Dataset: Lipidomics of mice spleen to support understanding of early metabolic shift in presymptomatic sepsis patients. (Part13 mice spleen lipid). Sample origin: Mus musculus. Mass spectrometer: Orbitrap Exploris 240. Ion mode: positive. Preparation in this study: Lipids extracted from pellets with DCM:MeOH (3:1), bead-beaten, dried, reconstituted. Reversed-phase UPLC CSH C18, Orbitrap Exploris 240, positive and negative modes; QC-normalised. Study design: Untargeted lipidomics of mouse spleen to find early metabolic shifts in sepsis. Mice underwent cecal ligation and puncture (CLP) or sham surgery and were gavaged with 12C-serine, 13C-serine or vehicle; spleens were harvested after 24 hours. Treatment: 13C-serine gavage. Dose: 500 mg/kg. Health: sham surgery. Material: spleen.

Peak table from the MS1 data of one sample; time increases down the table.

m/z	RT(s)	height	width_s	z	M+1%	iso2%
1283.368	855	9.1e5	10	-	-	-
1162.344	855	6.5e5	3	1	47	-
565.567	855	5.7e5	34	-	-	-
1413.376	855	3.6e5	4	1	102	-
1150.313	855	3.3e5	11	-	-	-
639.660	855	3.1e5	18	-	-	-
685.204	855	2.5e5	7	-	-	-
696.650	855	2.1e5	7	-	-	-
1287.274	855	2.1e5	9	-	-	-
656.619	855	2.4e6	3	1	39	-
642.603	855	1.9e6	3	1	48	-
597.545	855	1.6e6	3	1	45	-
313.274	855	1.1e6	3	-	-	-
1232.041	855	1.0e6	3	1	65	37
1161.348	855	5.4e5	3	-	-	-
670.635	855	5.1e5	3	-	-	-
677.486	855	4.3e5	4	-	-	-
1148.323	855	4.0e5	5	-	-	-
593.598	855	3.1e5	21	-	-	-
848.734	855	2.9e5	3	-	-	-
710.392	855	2.4e5	4	-	-	-
699.256	855	2.1e5	23	-	-	-
750.408	856	1.3e6	5	1	53	57
341.305	856	1.2e6	3	1	25	-
687.514	856	1.1e6	4	1	57	-
681.498	856	7.1e5	3	-	-	-
749.484	856	4.7e5	3	-	-	-
1308.297	856	3.8e5	5	1	120	104
704.507	856	3.6e5	3	-	-	-
950.803	856	3.2e5	8	1	60	-
1447.258	856	2.9e5	7	-	-	-
710.516	856	2.8e5	4	-	-	-
1325.318	857	2.1e6	5	-	-	-
1098.322	857	3.1e5	4	-	-	-
1273.253	857	2.8e5	7	-	-	-
1333.223	857	2.7e5	15	-	-	-
894.695	857	1.4e6	5	1	62	26
1113.340	857	1.3e6	5	-	-	-
1112.339	857	1.1e6	4	-	-	-
1242.081	857	9.2e5	3	1	90	37
1085.308	857	5.0e5	4	1	103	92
1146.267	857	4.9e5	7	1	71	-
1099.324	857	4.6e5	5	1	100	74
1084.305	857	4.1e5	5	-	-	-
1343.337	857	3.1e5	3	-	-	-
566.570	857	2.7e5	10	-	-	-
681.604	857	2.3e5	3	-	-	-
753.062	857	2.2e5	7	-	-	-
645.543	858	2.6e6	5	1	39	11
1156.388	858	1.8e6	4	1	95	83
721.596	858	1.5e6	4	1	61	14
661.518	858	1.2e6	5	1	45	-
716.640	858	9.7e5	5	1	43	-
1155.381	858	9.5e5	4	-	-	-
1115.516	858	7.8e5	4	1	84	-
355.070	858	4.7e5	3	-	-	-
624.237	858	3.8e5	28	-	-	-
1037.271	858	3.3e5	3	-	-	-
1123.240	858	3.1e5	9	-	-	-
1161.286	858	2.8e5	6	1	79	-
698.256	858	2.6e5	24	-	-	-
998.305	858	2.5e5	7	-	-	-
268.979	858	2.5e5	3	-	-	-
682.636	858	2.4e5	3	-	-	-
1142.384	859	2.3e6	3	1	93	97
666.604	859	1.2e6	4	1	51	25
671.559	859	9.8e5	4	1	49	-
778.589	859	6.1e5	11	1	63	-
1141.367	859	4.4e5	3	-	-	-
1038.269	859	3.8e5	3	1	92	-
605.551	859	3.1e5	4	-	-	-
758.222	859	2.9e5	17	-	-	-
540.447	859	2.6e5	33	-	-	-
745.548	859	2.3e5	7	-	-	-
950.285	859	3.1e5	3	1	96	72
744.593	860	1.7e6	4	1	47	-
1187.359	860	1.1e6	3	1	107	-
1186.359	860	8.7e5	3	-	-	-
749.548	860	8.1e5	4	-	-	-
1010.325	860	5.1e5	3	1	97	85
772.623	860	4.7e5	3	1	54	-
765.522	860	4.0e5	3	1	57	-
786.640	860	3.7e5	3	1	72	-
800.656	860	3.4e5	3	-	-	-
727.567	860	2.9e5	3	1	58	-
774.357	861	5.7e5	3	-	-	-
1282.300	861	3.9e5	3	1	79	-
1370.269	862	2.9e5	11	1	84	-
707.704	863	2.2e6	4	1	57	21
1318.232	863	1.3e6	3	1	103	62
772.274	863	9.6e5	4	1	68	57
870.695	863	7.5e5	5	1	63	20
693.689	863	7.3e5	4	1	47	-
706.683	863	4.3e5	3	-	-	-
749.750	863	3.7e5	3	1	50	-
735.735	863	3.5e5	4	1	58	-
738.597	863	2.6e5	3	-	-	-
732.582	863	2.5e5	3	-	-	-
1356.253	863	2.1e5	6	-	-	-
1292.218	863	3.9e5	3	-	-	-
1472.340	863	3.4e5	24	-	-	-
1280.371	863	2.2e5	3	1	106	-
892.244	864	1.9e6	4	1	80	63
695.702	864	1.7e6	5	1	51	16
604.603	864	1.7e6	4	1	44	12
656.583	864	4.5e5	15	-	-	-
660.569	864	4.0e5	5	-	-	-
1480.241	864	3.8e5	29	-	-	-
1178.210	864	3.7e5	5	-	-	-
1232.274	864	3.6e5	3	1	95	107
681.689	864	3.4e5	3	-	-	-
1308.400	864	2.9e5	7	-	-	-
850.654	865	4.3e5	3	1	54	70
794.687	865	4.0e5	3	1	51	-
1176.211	865	3.4e5	3	-	-	-
817.716	865	2.9e5	6	-	-	-
1206.293	866	2.3e6	5	-	-	-
1382.290	866	1.9e6	26	1	127	-
906.260	866	1.8e6	3	1	89	82
1263.357	866	1.4e6	4	1	101	72
1262.355	866	1.1e6	4	-	-	-
1355.255	866	3.2e5	17	-	-	-
1296.279	866	2.9e5	7	1	76	-
1481.241	866	2.7e5	20	-	-	-
1369.211	867	1.2e6	3	1	133	89
1336.343	867	7.6e5	3	1	59	34
1333.348	867	6.0e5	3	-	-	-
1113.343	867	4.4e5	3	-	-	-
818.262	867	4.2e5	3	1	62	45
1112.344	867	3.7e5	3	-	-	-
681.484	867	3.3e5	14	-	-	-
614.484	867	3.1e5	16	-	-	-
224.128	867	3.0e5	51	-	-	-
1101.214	867	3.0e5	8	-	-	-
549.507	867	2.8e5	27	-	-	-
784.666	867	2.5e5	10	-	-	-
239.149	867	2.5e5	18	-	-	-
892.542	867	2.4e5	20	-	-	-
1419.389	867	2.2e5	3	-	-	-
1309.401	867	2.2e5	5	-	-	-
1369.165	867	1.7e6	4	1	111	84
1369.603	867	1.6e6	3	1	106	79
1409.409	867	1.4e6	4	-	-	-
1389.308	867	1.2e6	4	1	124	-
1369.560	867	1.2e6	3	1	95	-
1368.164	867	1.2e6	3	-	-	-
1395.398	867	7.5e5	4	-	-	-
1327.322	867	7.5e5	18	-	-	-
299.062	867	6.3e5	4	-	-	-
355.070	867	6.2e5	3	-	-	-
359.029	867	6.1e5	3	-	-	-
1369.103	867	5.7e5	3	1	107	-
1128.389	867	5.1e5	4	1	56	-
1126.392	867	4.2e5	3	1	103	-
268.979	867	3.6e5	3	-	-	-
342.103	867	2.7e5	3	-	-	-
1469.456	867	2.7e5	3	1	96	72
342.353	867	2.6e5	3	-	-	-
342.602	867	2.3e5	3	-	-	-
1386.395	867	2.2e5	4	-	-	-
1103.213	867	2.2e5	7	-	-	-
220.935	867	2.1e5	48	-	-	-
342.852	867	2.1e5	3	-	-	-
225.043	867	2.1e5	3	-	-	-
950.285	867	2.1e5	5	-	-	-
1368.604	868	1.1e6	4	-	-	-
1353.359	868	4.9e5	3	1	93	109
203.086	868	4.7e5	5	-	-	-
1438.457	868	4.3e5	3	1	74	82
1476.241	868	4.2e5	25	1	142	-
285.010	868	4.0e5	3	-	-	-
1383.395	868	3.7e5	3	1	86	-
396.332	868	2.8e5	6	-	-	-
752.562	868	2.4e5	7	-	-	-
274.274	868	2.3e5	94	-	-	-
342.589	868	2.3e5	3	-	-	-
242.121	868	2.2e5	20	-	-	-
951.286	868	2.1e5	3	1	81	-
445.120	868	2.1e5	8	-	-	-
1479.243	869	6.1e5	30	-	-	-
829.716	869	3.3e5	5	-	-	-
790.584	869	2.7e5	4	-	-	-
760.222	869	2.5e5	6	-	-	-
1100.215	869	2.7e5	8	-	-	-
1102.212	870	2.8e5	6	-	-	-
830.700	871	3.0e5	8	1	63	-
1041.246	871	4.6e5	3	1	89	65
1040.245	871	4.4e5	3	-	-	-
1234.365	872	3.2e5	3	1	119	-
1322.323	873	1.9e6	18	1	123	-
1326.322	873	1.3e6	18	-	-	-
804.684	873	2.1e5	6	1	52	-
592.676	873	2.3e6	4	1	43	10
1294.284	873	3.0e5	11	-	-	-
569.433	873	2.7e5	15	-	-	-
650.645	874	1.6e6	4	1	48	20
1358.312	874	7.9e5	38	-	-	-
672.627	874	7.2e5	4	1	62	-
962.322	874	4.9e5	4	1	95	82
723.734	874	3.3e5	3	1	53	-
1368.275	874	2.2e5	5	1	90	-
1360.310	874	4.5e5	21	-	-	-
890.319	875	2.0e6	3	1	81	65
1216.401	875	1.6e6	3	1	108	-
682.599	875	9.0e5	4	1	52	19
1229.399	875	8.4e5	3	-	-	-
1215.384	875	4.6e5	3	-	-	-
1295.285	875	4.0e5	12	-	-	-
687.554	875	3.4e5	4	1	40	-
844.278	875	3.2e5	3	1	85	-
299.062	875	3.1e5	3	-	-	-
355.070	875	3.1e5	3	-	-	-
738.660	875	2.9e5	4	1	43	-
1430.374	875	2.8e5	3	1	101	-
359.029	875	2.8e5	3	-	-	-
624.629	875	2.7e5	4	-	-	-
1298.284	875	2.7e5	7	-	-	-
1230.405	876	1.3e6	4	1	105	79
1112.290	876	3.5e5	3	1	52	-
713.569	876	2.4e5	5	-	-	-
810.602	876	2.2e5	7	-	-	-
720.873	876	2.1e5	5	-	-	-
708.614	876	5.1e5	7	1	58	-
832.279	876	4.6e5	3	-	-	-
1354.334	876	2.2e5	3	1	114	-
768.673	876	2.2e5	7	1	55	-
833.279	877	4.4e5	3	1	67	-
1130.332	877	4.1e5	4	1	106	103
705.579	877	2.9e5	4	-	-	-
662.645	877	2.5e5	3	-	-	-
700.626	877	2.1e5	4	1	52	-
1205.315	878	1.9e6	4	-	-	-
1204.314	878	1.5e6	4	-	-	-
1262.363	878	1.3e6	5	1	109	107
1260.376	878	4.7e5	4	1	117	-
1248.339	878	2.7e5	4	1	84	-
1084.345	878	3.1e5	3	1	104	93
636.629	880	1.9e6	4	1	43	12
658.611	880	1.3e6	4	1	51	19
1056.277	880	1.1e6	4	1	90	86
709.718	880	5.5e5	4	1	54	-
512.416	880	3.2e5	69	-	-	-
528.411	880	2.6e5	30	-	-	-
1443.218	880	9.9e5	3	1	121	-
1446.208	880	7.4e5	3	-	-	-
1463.328	880	7.3e5	3	1	116	-
1483.426	880	7.0e5	5	-	-	-
618.619	880	6.8e5	3	1	43	-
288.922	880	6.8e5	57	-	-	-
1442.166	880	6.8e5	3	-	-	-
1408.369	880	5.0e5	3	1	87	74
1469.425	880	4.4e5	4	-	-	-
1444.095	880	4.2e5	3	2	136	-
1412.369	880	3.4e5	10	-	-	-
424.363	880	3.0e5	12	-	-	-
1470.430	881	2.5e6	4	1	125	-
1484.438	881	2.1e6	4	1	141	-
1443.165	881	9.7e5	3	1	119	84
1416.278	881	8.8e5	28	1	135	-
1443.640	881	7.7e5	4	1	135	-
846.695	881	7.1e5	5	1	52	22
1443.592	881	6.0e5	3	1	95	-
1446.637	881	5.7e5	4	-	-	-
1428.376	881	3.7e5	3	1	107	85
1444.706	881	3.1e5	3	-	-	-
840.124	881	2.1e5	7	-	-	-
872.710	883	3.6e5	9	1	50	-
1359.312	884	6.3e5	23	-	-	-
1413.372	884	4.3e5	9	1	109	91
997.311	884	3.7e5	3	1	73	58
1200.412	884	3.3e5	3	-	-	-
966.263	885	9.1e5	4	1	89	86
1356.315	885	5.5e5	34	1	125	-
1201.410	885	4.2e5	3	1	90	70
996.310	885	3.3e5	4	-	-	-
1361.309	885	3.0e5	6	1	49	-
848.292	886	3.8e5	3	1	49	-
607.566	886	1.9e6	3	1	38	7
684.650	886	1.7e6	3	1	40	10
341.305	886	1.0e6	3	1	25	-
715.546	886	7.4e5	4	1	42	-
625.577	886	5.9e5	3	1	37	-
698.666	886	5.2e5	4	1	51	-
1472.336	886	5.0e5	7	1	129	-
846.293	886	4.4e5	4	-	-	-
1288.104	886	4.3e5	3	1	91	-
847.293	886	4.3e5	4	-	-	-
709.526	886	3.9e5	4	1	38	-
705.518	886	3.6e5	5	1	36	28
937.746	886	2.2e5	4	-	-	-
932.789	886	2.1e5	7	1	71	-
670.634	887	1.4e6	3	1	45	-
893.720	887	3.0e5	7	1	58	-
732.540	887	2.4e5	7	1	63	-
1308.382	887	2.3e5	3	1	118	-
889.769	888	2.3e5	8	1	55	-
668.620	888	2.3e5	6	1	50	-
688.640	890	4.3e5	3	1	48	-
1290.419	890	1.1e6	3	1	117	-
1368.183	890	1.0e6	3	1	131	-
1304.424	890	9.8e5	3	1	117	-
1425.247	890	9.1e5	3	1	105	89
1424.247	890	5.8e5	4	-	-	-
888.765	890	3.5e5	9	-	-	-
1328.320	890	3.4e5	7	-	-	-
1294.289	890	3.3e5	4	-	-	-
1249.233	890	3.0e5	4	-	-	-
908.791	890	2.8e5	5	1	57	-
1284.324	890	2.7e5	5	-	-	-
1310.304	890	2.6e5	5	-	-	-
1325.322	891	1.9e6	7	-	-	-
1303.419	891	5.9e5	3	-	-	-
1161.182	891	5.2e5	4	1	64	43
1160.183	891	4.1e5	4	-	-	-
1250.238	891	4.1e5	3	1	99	77
1285.322	891	3.9e5	3	1	48	48
1263.586	891	3.4e5	3	1	105	74
1296.284	891	3.4e5	5	1	72	-
802.388	891	3.3e5	3	-	-	-
634.647	891	3.2e5	7	1	50	-
1264.547	891	2.9e5	3	-	-	-
1289.403	891	2.9e5	3	-	-	-
1159.183	891	2.7e5	5	-	-	-
919.736	891	2.5e5	9	1	84	-
1459.233	892	2.3e6	11	1	116	98
1458.232	892	1.6e6	11	-	-	-
914.785	892	3.5e5	9	1	60	-
996.309	892	2.3e5	3	-	-	-
1278.333	893	8.9e5	3	1	115	-
1334.395	893	3.5e5	3	1	111	-
1204.351	893	2.9e5	4	1	115	-
1037.342	893	4.4e5	3	1	93	49
1036.341	893	4.0e5	3	-	-	-
684.614	893	3.9e5	17	1	49	-
723.734	894	1.3e6	4	1	46	16
632.634	894	1.3e6	4	1	43	-
688.601	894	3.8e5	4	1	42	-
709.719	894	2.3e5	4	1	53	-
1159.363	895	2.2e5	4	1	91	-
964.338	895	1.3e6	4	1	92	82
828.649	895	2.6e5	4	1	64	-
744.654	897	2.0e6	7	1	51	17
738.550	897	1.3e6	11	1	36	16
1364.279	897	1.1e6	5	1	128	-
732.617	897	1.1e6	6	1	53	16
800.717	897	6.5e5	7	1	56	19
788.678	897	5.9e5	7	1	52	18
786.701	897	4.8e5	7	1	46	-
753.546	897	3.8e5	9	1	47	27
1336.243	897	2.1e5	3	1	77	-
757.648	897	2.9e5	7	-	-	-
1146.326	898	6.4e5	5	1	110	-
1399.266	899	1.4e6	17	1	113	86
833.584	899	1.2e6	4	1	49	-
1455.330	899	4.6e5	17	-	-	-
816.602	899	3.3e5	4	-	-	-
710.630	899	3.2e5	9	-	-	-
794.621	899	2.8e5	4	-	-	-
1398.266	899	9.5e5	17	-	-	-
1457.328	899	4.4e5	17	1	61	43
1275.430	899	4.0e5	3	1	93	59
1274.429	899	2.3e5	3	-	-	-
736.644	900	2.7e5	6	1	55	-
1456.329	901	5.3e5	17	-	-	-
1082.383	903	2.4e6	4	1	106	90
1040.282	904	5.6e5	3	1	95	95
1297.347	904	4.2e5	7	1	76	53
805.236	904	3.5e5	3	2	62	-
652.661	904	2.9e5	3	-	-	-
1364.437	905	6.2e5	3	1	103	-
1378.444	905	6.1e5	4	1	134	109
839.670	905	4.6e5	5	-	-	-
838.670	905	4.5e5	3	-	-	-
826.670	905	2.5e5	3	1	49	-
1377.439	905	2.1e5	5	-	-	-
1339.305	905	6.4e5	15	1	88	63
920.311	905	4.4e5	4	1	74	57
1250.249	906	1.1e6	7	-	-	-
896.741	906	2.8e5	9	-	-	-
1280.368	906	2.6e5	3	1	61	-
1296.350	906	2.3e5	12	-	-	-
1248.250	908	8.4e5	7	1	114	-
1352.345	908	4.5e5	3	1	122	-
1454.329	908	3.7e5	17	-	-	-
875.653	908	2.8e5	5	1	39	-
926.759	908	2.6e5	4	1	54	-
1251.249	908	8.2e5	7	1	57	37
890.780	908	5.9e5	9	1	55	29
895.736	908	4.6e5	9	-	-	-
870.697	908	2.4e5	3	1	74	-
1491.008	910	8.4e5	5	1	87	-
946.841	910	2.7e5	8	1	61	24
1055.298	910	2.4e6	3	1	97	60
1054.297	910	2.3e6	4	-	-	-
1440.991	910	1.4e6	5	1	87	42
916.797	910	5.4e5	9	1	71	-
921.751	910	4.7e5	8	1	68	21
1111.361	910	3.8e5	3	1	94	58
1445.945	910	3.5e5	4	1	94	43
1110.361	910	2.8e5	4	-	-	-
